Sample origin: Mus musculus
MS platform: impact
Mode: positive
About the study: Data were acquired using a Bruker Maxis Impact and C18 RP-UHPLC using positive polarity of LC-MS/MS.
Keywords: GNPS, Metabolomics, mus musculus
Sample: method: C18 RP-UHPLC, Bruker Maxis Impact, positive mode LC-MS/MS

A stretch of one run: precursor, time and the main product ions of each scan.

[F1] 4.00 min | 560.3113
dominant [> 50 %]	560.309
minor [4–15 %]	557.305 557.805

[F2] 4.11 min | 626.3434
dominant [> 50 %]	623.032
major [15–50 %]	624.034
minor [4–15 %]	541.009 559.020 626.350
trace [≤ 4 %]	477.996 478.990 540.003 542.013 622.031

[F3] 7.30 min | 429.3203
dominant [> 50 %]	429.319
major [15–50 %]	311.300 371.187
minor [4–15 %]	339.224 353.177 355.203 373.228 384.343

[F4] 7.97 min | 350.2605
dominant [> 50 %]	331.218
major [15–50 %]	131.003 149.015 223.050 295.197 313.207 332.222
minor [4–15 %]	95.088 109.105 112.028 167.023 231.145 314.214 335.209
trace [≤ 4 %]	84.016

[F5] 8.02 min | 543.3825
dominant [> 50 %]	389.249
major [15–50 %]	447.294

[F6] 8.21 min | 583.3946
dominant [> 50 %]	583.395
trace [≤ 4 %]	558.016

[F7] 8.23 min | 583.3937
dominant [> 50 %]	583.396
trace [≤ 4 %]	389.252 447.293 558.029

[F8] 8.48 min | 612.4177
dominant [> 50 %]	612.415
trace [≤ 4 %]	609.393

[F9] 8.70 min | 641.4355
dominant [> 50 %]	641.434
trace [≤ 4 %]	283.265 311.293 389.252 505.342

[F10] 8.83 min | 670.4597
dominant [> 50 %]	670.457
minor [4–15 %]	283.269

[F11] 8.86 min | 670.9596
dominant [> 50 %]	670.457 670.960

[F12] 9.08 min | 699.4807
dominant [> 50 %]	699.478
minor [4–15 %]	384.327 401.352 505.331
trace [≤ 4 %]	665.592

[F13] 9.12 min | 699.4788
dominant [> 50 %]	699.478

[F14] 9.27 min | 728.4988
dominant [> 50 %]	728.497
minor [4–15 %]	725.484

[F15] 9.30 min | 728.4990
dominant [> 50 %]	728.499
trace [≤ 4 %]	413.271

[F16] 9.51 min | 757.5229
dominant [> 50 %]	757.522 758.021
minor [4–15 %]	756.512

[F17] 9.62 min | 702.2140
dominant [> 50 %]	223.065 299.064 355.072
major [15–50 %]	285.012 300.066 356.074 357.072 359.030 371.104 429.092
minor [4–15 %]	73.048 91.064 149.045 224.066 225.043 225.069 281.052 286.015 297.086 301.061 341.020 360.027 361.032 362.032 372.108 373.087 430.086 445.120
